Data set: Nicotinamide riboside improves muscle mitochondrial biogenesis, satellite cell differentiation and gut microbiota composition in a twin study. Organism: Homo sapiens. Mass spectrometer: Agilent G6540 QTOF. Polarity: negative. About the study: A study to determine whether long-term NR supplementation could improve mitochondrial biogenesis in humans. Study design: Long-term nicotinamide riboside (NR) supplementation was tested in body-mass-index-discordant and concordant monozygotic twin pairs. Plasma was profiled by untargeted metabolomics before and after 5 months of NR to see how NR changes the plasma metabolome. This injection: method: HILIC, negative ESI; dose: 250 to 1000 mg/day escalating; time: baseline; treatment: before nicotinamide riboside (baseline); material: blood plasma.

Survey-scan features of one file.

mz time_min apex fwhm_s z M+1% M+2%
236.981 11.17 1.2e3 26 - - -
492.991 11.17 1.2e3 7 - - -
819.004 11.17 1.1e3 15 - - -
813.004 11.17 1.0e3 77 - - -
851.004 11.17 9.5e2 32 - - -
734.996 11.17 9.0e2 7 - - -
953.000 11.17 9.0e2 10 - - -
789.003 11.18 1.2e3 27 - - -
803.005 11.18 1.2e3 28 - - -
705.003 11.18 1.2e3 24 - - -
797.004 11.18 1.1e3 29 - - -
606.997 11.18 1.1e3 31 - - -
800.997 11.18 1.1e3 11 - - -
841.006 11.18 1.1e3 79 - - -
845.000 11.18 1.0e3 45 - - -
638.990 11.18 1.0e3 4 - - -
919.005 11.18 8.9e2 55 - - -
334.989 11.19 1.2e3 10 - - -
632.999 11.19 1.2e3 32 - - -
939.012 11.19 9.7e2 29 - - -
798.998 11.19 9.0e2 17 - - -
957.006 11.19 8.9e2 6 - - -
240.988 11.19 8.7e2 6 - - -
948.997 11.19 8.7e2 17 - - -
370.994 11.20 1.3e3 3 - - -
723.002 11.20 1.2e3 27 - - -
474.992 11.20 1.1e3 6 - - -
817.002 11.20 1.1e3 48 - - -
454.994 11.20 1.1e3 7 - - -
706.999 11.20 1.0e3 12 - - -
977.018 11.20 1.0e3 17 - - -
885.006 11.20 9.7e2 34 - - -
835.002 11.20 9.2e2 20 - - -
935.010 11.20 9.1e2 12 - - -
608.997 11.21 1.2e3 30 - - -
907.008 11.21 9.4e2 60 - - -
404.998 11.22 1.3e3 24 - - -
322.993 11.22 1.3e3 20 - - -
687.000 11.22 1.1e3 40 - - -
807.006 11.22 1.1e3 47 - - -
588.995 11.22 1.0e3 22 - - -
781.001 11.22 9.7e2 12 - - -
769.002 11.22 9.2e2 37 - - -
212.994 11.22 9.0e2 8 - - -
857.004 11.22 8.6e2 13 - - -
330.992 11.23 1.3e3 23 - - -
298.997 11.23 1.2e3 28 - - -
402.998 11.23 1.1e3 6 - - -
654.995 11.23 9.2e2 6 - - -
302.991 11.23 8.5e2 4 - - -
977.007 11.23 8.4e2 35 - - -
763.004 11.24 1.3e3 23 - - -
787.004 11.24 1.2e3 19 - - -
712.999 11.24 1.2e3 13 - - -
514.995 11.24 1.2e3 6 - - -
366.995 11.24 1.2e3 10 - - -
371.000 11.24 1.1e3 5 - - -
238.996 11.24 1.1e3 28 - - -
576.993 11.24 1.1e3 13 - - -
709.003 11.24 1.0e3 11 - - -
849.004 11.24 9.9e2 42 - - -
997.009 11.24 9.3e2 21 - - -
436.993 11.25 1.3e3 20 - - -
354.994 11.25 1.2e3 31 - - -
593.000 11.25 1.0e3 13 - - -
757.003 11.25 9.9e2 29 - - -
887.008 11.25 9.0e2 15 - - -
378.996 11.26 1.3e3 32 - - -
496.998 11.26 1.3e3 29 - - -
648.999 11.26 1.2e3 47 - - -
556.996 11.26 1.2e3 35 - - -
594.997 11.26 1.2e3 24 - - -
533.000 11.26 1.2e3 9 - - -
809.004 11.27 1.1e3 62 - - -
795.003 11.27 1.0e3 35 - - -
274.991 11.27 9.8e2 7 - - -
855.004 11.27 9.7e2 31 - - -
246.993 11.27 9.5e2 8 - - -
913.003 11.27 9.1e2 58 - - -
497.001 11.28 1.3e3 7 - - -
412.993 11.28 1.3e3 17 - - -
783.004 11.28 1.1e3 40 - - -
775.005 11.28 1.0e3 27 - - -
771.005 11.28 9.8e2 15 - - -
684.999 11.28 9.7e2 43 - - -
334.990 11.28 9.0e2 2 - - -
905.009 11.28 8.4e2 7 - - -
651.000 11.29 1.3e3 6 - - -
348.994 11.29 1.3e3 29 - - -
398.996 11.29 1.3e3 45 - - -
727.001 11.29 1.1e3 35 - - -
741.007 11.29 1.0e3 30 - - -
248.997 11.29 8.9e2 9 - - -
753.001 11.30 1.1e3 56 - - -
747.001 11.30 1.1e3 57 - - -
735.003 11.30 1.0e3 46 - - -
839.005 11.30 9.9e2 68 - - -
703.007 11.30 9.5e2 5 - - -
869.004 11.30 9.0e2 28 - - -
576.999 11.32 1.3e3 36 - - -
310.994 11.32 9.9e2 6 - - -
921.008 11.32 9.0e2 27 - - -
1011.015 11.32 8.8e2 15 - - -
737.003 11.33 1.3e3 28 - - -
679.002 11.33 1.2e3 32 - - -
304.997 11.33 9.7e2 12 - - -
511.002 11.33 8.6e2 5 - - -
731.006 11.34 1.2e3 12 - - -
342.992 11.34 1.1e3 4 - - -
717.000 11.34 1.1e3 16 - - -
903.006 11.34 9.9e2 26 - - -
290.996 11.34 9.9e2 18 - - -
786.995 11.34 9.9e2 4 - - -
637.004 11.35 1.3e3 10 - - -
422.997 11.35 1.3e3 15 - - -
683.001 11.35 1.3e3 79 - - -
553.001 11.35 1.1e3 11 - - -
889.005 11.35 1.0e3 32 - - -
775.013 11.35 1.0e3 4 - - -
254.991 11.35 9.7e2 12 - - -
957.010 11.35 9.0e2 25 - - -
426.986 11.36 1.3e3 5 - - -
226.996 11.36 1.2e3 7 - - -
352.990 11.36 1.2e3 6 - - -
638.999 11.36 1.2e3 16 - - -
328.993 11.36 1.2e3 8 - - -
364.989 11.36 1.1e3 24 - - -
797.010 11.36 1.0e3 10 - - -
320.994 11.36 9.7e2 6 - - -
224.997 11.36 8.3e2 8 - - -
460.994 11.37 1.2e3 33 - - -
448.998 11.37 1.1e3 11 - - -
430.999 11.37 1.1e3 6 - - -
119.036 11.37 9.8e2 19 - - -
527.000 11.38 1.2e3 13 - - -
651.004 11.38 1.1e3 11 - - -
755.005 11.38 1.0e3 21 - - -
723.008 11.38 9.8e2 14 - - -
420.998 11.39 1.2e3 45 - - -
650.993 11.39 1.2e3 18 - - -
366.992 11.39 1.1e3 8 - - -
779.008 11.39 1.1e3 19 - - -
823.005 11.39 9.4e2 10 - - -
943.008 11.39 9.2e2 40 - - -
478.998 11.40 1.3e3 28 - - -
629.000 11.40 1.2e3 83 - - -
661.007 11.40 1.1e3 6 - - -
789.012 11.40 1.0e3 8 - - -
923.005 11.40 9.8e2 14 - - -
935.000 11.40 9.4e2 10 - - -
192.990 11.41 1.2e3 34 - - -
503.002 11.41 1.2e3 2 - - -
671.001 11.41 1.2e3 39 - - -
286.992 11.41 1.2e3 16 - - -
424.995 11.41 1.2e3 12 - - -
663.006 11.41 1.1e3 17 - - -
708.999 11.41 1.1e3 13 - - -
767.008 11.41 9.6e2 9 - - -
955.004 11.41 9.2e2 37 - - -
693.002 11.42 1.3e3 51 - - -
699.002 11.42 1.3e3 49 - - -
865.007 11.42 1.0e3 48 - - -
384.993 11.43 1.3e3 21 - - -
617.001 11.43 1.3e3 21 - - -
567.004 11.43 1.2e3 4 - - -
689.002 11.43 1.0e3 10 - - -
266.991 11.43 8.5e2 12 - - -
983.007 11.43 8.4e2 46 - - -
694.999 11.44 1.3e3 22 - - -
666.999 11.44 1.2e3 40 - - -
486.993 11.44 1.2e3 7 - - -
621.000 11.44 1.2e3 34 - - -
759.003 11.44 1.1e3 42 - - -
877.005 11.45 9.5e2 36 - - -
863.005 11.45 9.5e2 54 - - -
636.999 11.46 1.3e3 47 - - -
518.998 11.46 1.2e3 11 - - -
766.998 11.46 1.1e3 12 - - -
793.001 11.46 1.0e3 27 - - -
813.012 11.46 9.2e2 6 - - -
176.998 11.46 9.0e2 40 - - -
284.998 11.47 1.3e3 18 - - -
274.991 11.47 1.2e3 8 - - -
646.997 11.47 1.2e3 9 - - -
822.997 11.47 1.0e3 7 - - -
757.013 11.47 8.7e2 7 - - -
554.998 11.48 1.3e3 39 - - -
835.007 11.48 1.0e3 41 - - -
592.997 11.48 1.0e3 12 - - -
286.984 11.48 1.0e3 7 - - -
726.999 11.48 9.9e2 9 - - -
897.009 11.48 9.0e2 18 - - -
921.006 11.48 9.0e2 31 - - -
851.005 11.48 8.8e2 6 - - -
272.992 11.48 8.5e2 6 - - -
340.997 11.49 1.2e3 4 - - -
661.000 11.49 1.1e3 20 - - -
292.989 11.49 1.1e3 24 - - -
705.002 11.49 1.0e3 34 - - -
703.010 11.49 1.0e3 6 - - -
330.993 11.49 1.0e3 10 - - -
721.003 11.49 1.0e3 46 - - -
927.006 11.49 1.0e3 44 - - -
657.006 11.49 9.6e2 3 - - -
821.005 11.49 8.9e2 23 - - -
909.005 11.49 8.7e2 47 - - -
250.994 11.50 1.2e3 72 - - -
418.997 11.50 1.1e3 4 - - -
685.002 11.50 1.0e3 11 - - -
246.982 11.50 1.0e3 10 - - -
342.994 11.50 9.8e2 4 - - -
247.000 11.50 8.7e2 4 - - -
968.011 11.50 8.6e2 12 - - -
550.998 11.51 1.3e3 47 - - -
590.997 11.51 1.3e3 17 - - -
781.004 11.51 1.3e3 44 - - -
428.996 11.51 1.3e3 40 - - -
364.998 11.51 1.1e3 4 - - -
837.003 11.51 1.1e3 54 - - -
291.004 11.51 1.0e3 10 - - -
248.998 11.51 9.8e2 7 - - -
260.999 11.51 8.6e2 6 - - -
484.993 11.52 1.3e3 16 - - -
799.002 11.52 1.1e3 34 - - -
947.008 11.52 9.8e2 7 - - -
891.011 11.52 8.5e2 13 - - -
819.003 11.52 8.4e2 16 - - -
474.990 11.53 1.3e3 6 - - -
789.003 11.53 1.2e3 24 - - -
687.006 11.53 1.2e3 6 - - -
666.992 11.53 1.1e3 6 - - -
530.991 11.53 1.1e3 7 - - -
853.004 11.53 1.1e3 24 - - -
881.008 11.53 1.1e3 53 - - -
769.000 11.53 9.7e2 9 - - -
288.994 11.53 9.6e2 6 - - -
835.000 11.53 8.7e2 5 - - -
208.986 11.53 8.7e2 8 - - -
392.988 11.54 1.3e3 4 - - -
681.007 11.54 1.3e3 14 - - -
733.003 11.54 1.2e3 50 - - -
406.992 11.54 1.2e3 6 - - -
715.001 11.54 1.2e3 45 - - -
643.001 11.54 1.1e3 34 - - -
334.988 11.54 9.7e2 4 - - -
572.996 11.55 1.3e3 60 - - -
366.991 11.55 1.3e3 13 - - -
637.006 11.55 1.3e3 7 - - -
372.993 11.55 1.3e3 7 - - -
522.995 11.56 1.3e3 15 - - -
763.002 11.56 1.2e3 26 - - -
576.990 11.56 1.1e3 7 - - -
378.993 11.56 1.1e3 6 - - -
797.004 11.56 1.0e3 12 - - -
383.000 11.56 9.6e2 10 - - -
725.003 11.57 1.3e3 27 - - -
426.993 11.57 1.2e3 6 - - -
428.991 11.57 1.1e3 16 - - -
831.003 11.57 1.0e3 28 - - -
578.992 11.57 1.0e3 3 - - -
819.012 11.57 1.0e3 17 - - -
589.005 11.57 9.5e2 6 - - -
842.999 11.57 9.4e2 6 - - -
889.015 11.57 8.9e2 9 - - -
690.995 11.58 1.2e3 8 - - -
713.003 11.58 1.1e3 23 - - -
1033.992 11.58 1.1e3 15 - - -
689.008 11.58 1.1e3 9 - - -
825.005 11.58 1.0e3 22 - - -
823.008 11.58 9.0e2 13 - - -
769.010 11.58 8.5e2 4 - - -
538.992 11.59 1.2e3 9 - - -
765.004 11.59 1.2e3 22 - - -
272.999 11.59 1.1e3 11 - - -
119.036 11.59 1.0e3 17 - - -
772.996 11.59 9.6e2 13 - - -
752.993 11.59 8.8e2 6 - - -
284.991 11.59 8.7e2 6 - - -
372.999 11.60 1.3e3 18 - - -
609.004 11.60 1.3e3 4 - - -
701.002 11.60 1.3e3 98 - - -
402.996 11.60 1.2e3 14 - - -
722.999 11.60 1.1e3 13 - - -
562.993 11.60 1.1e3 5 - - -
256.989 11.60 1.1e3 4 - - -
815.007 11.60 9.4e2 24 - - -
969.009 11.60 9.4e2 58 - - -
1033.008 11.60 8.4e2 43 - - -
444.987 11.61 1.3e3 7 - - -
891.002 11.61 1.2e3 40 - - -
542.996 11.61 1.2e3 59 - - -
240.991 11.61 1.2e3 37 - - -
716.997 11.61 1.1e3 7 - - -
899.002 11.61 1.0e3 18 - - -
292.987 11.61 1.0e3 8 - - -
286.990 11.61 9.6e2 7 - - -
1001.012 11.61 8.9e2 7 - - -
685.007 11.61 8.8e2 6 - - -
612.997 11.62 1.3e3 30 - - -
498.996 11.62 1.3e3 28 - - -
320.997 11.62 1.3e3 17 - - -
478.991 11.62 1.2e3 9 - - -
570.991 11.62 1.0e3 6 - - -
462.997 11.63 1.3e3 46 - - -
757.002 11.63 1.3e3 46 - - -
624.995 11.63 1.2e3 12 - - -
811.004 11.63 1.1e3 43 - - -
722.997 11.63 9.8e2 5 - - -
933.012 11.63 8.9e2 26 - - -
615.000 11.64 1.3e3 21 - - -
530.998 11.64 1.3e3 32 - - -
602.996 11.64 1.3e3 7 - - -
608.998 11.64 1.1e3 6 - - -
739.003 11.64 1.1e3 66 - - -
528.999 11.65 1.3e3 20 - - -
510.999 11.65 1.3e3 9 - - -
348.996 11.65 1.2e3 7 - - -
785.004 11.65 1.2e3 39 - - -
316.991 11.65 1.2e3 10 - - -
767.001 11.65 1.1e3 15 - - -
657.001 11.65 1.1e3 17 - - -
759.006 11.65 1.1e3 11 - - -
717.007 11.65 1.1e3 9 - - -
278.989 11.65 1.1e3 17 - - -
735.004 11.66 1.3e3 38 - - -
677.002 11.66 1.2e3 61 - - -
638.999 11.66 1.1e3 14 - - -
322.999 11.66 1.0e3 6 - - -
857.003 11.66 9.2e2 22 - - -
242.987 11.66 9.1e2 5 - - -
941.013 11.66 9.1e2 10 - - -
1007.012 11.66 9.0e2 10 - - -
310.995 11.66 8.7e2 8 - - -
454.994 11.67 1.3e3 6 - - -
580.998 11.67 1.3e3 54 - - -
727.004 11.67 1.2e3 9 - - -
702.999 11.67 1.2e3 20 - - -
651.003 11.67 1.1e3 9 - - -
875.003 11.67 9.5e2 57 - - -
887.009 11.67 8.5e2 18 - - -
328.997 11.67 8.5e2 7 - - -
579.000 11.68 1.2e3 5 - - -
745.003 11.68 1.2e3 13 - - -
671.005 11.68 1.1e3 14 - - -
254.989 11.68 8.5e2 14 - - -
784.994 11.68 8.3e2 6 - - -
508.993 11.69 1.3e3 17 - - -
787.003 11.69 1.2e3 39 - - -
291.002 11.69 1.0e3 4 - - -
861.012 11.69 9.7e2 12 - - -
803.005 11.70 1.2e3 30 - - -
168.990 11.70 9.7e2 36 - - -
364.993 11.70 9.1e2 10 - - -
274.994 11.70 9.1e2 6 - - -
827.005 11.70 8.7e2 17 - - -
274.992 11.71 1.3e3 24 - - -
749.003 11.71 1.2e3 56 - - -
635.000 11.71 1.2e3 23 - - -
817.002 11.71 9.5e2 38 - - -
873.006 11.71 9.2e2 53 - - -
607.000 11.72 1.2e3 11 - - -
278.991 11.72 1.0e3 7 - - -
821.007 11.72 1.0e3 13 - - -
773.005 11.72 9.6e2 44 - - -
885.008 11.72 8.7e2 28 - - -
962.997 11.72 8.4e2 6 - - -
348.993 11.73 1.3e3 34 - - -
424.993 11.73 1.3e3 20 - - -
450.987 11.73 1.3e3 3 - - -
689.001 11.73 1.2e3 26 - - -
246.982 11.73 1.2e3 12 - - -
302.991 11.73 1.1e3 12 - - -
741.001 11.73 1.1e3 34 - - -
260.996 11.73 8.5e2 8 - - -
550.994 11.74 1.1e3 12 - - -
829.003 11.74 1.0e3 64 - - -
927.011 11.74 1.0e3 15 - - -
810.990 11.74 8.8e2 4 - - -
354.991 11.75 1.2e3 9 - - -
673.001 11.75 1.2e3 31 - - -
759.000 11.75 1.1e3 7 - - -
1035.012 11.75 9.7e2 20 - - -
797.011 11.75 8.4e2 6 - - -
399.001 11.76 1.2e3 3 - - -
883.008 11.76 1.2e3 29 - - -
559.005 11.76 1.1e3 6 - - -
286.986 11.76 9.8e2 6 - - -
951.005 11.76 8.8e2 48 - - -
917.004 11.76 8.4e2 21 - - -
474.991 11.77 1.3e3 12 - - -
290.999 11.77 9.5e2 4 - - -
562.994 11.78 1.3e3 7 - - -
180.990 11.78 1.2e3 20 - - -
486.993 11.78 1.2e3 9 - - -
316.990 11.78 1.1e3 11 - - -
247.000 11.78 1.0e3 10 - - -
609.002 11.79 1.3e3 20 - - -
642.996 11.79 1.2e3 10 - - -
416.994 11.79 1.2e3 6 - - -
691.002 11.79 1.1e3 27 - - -
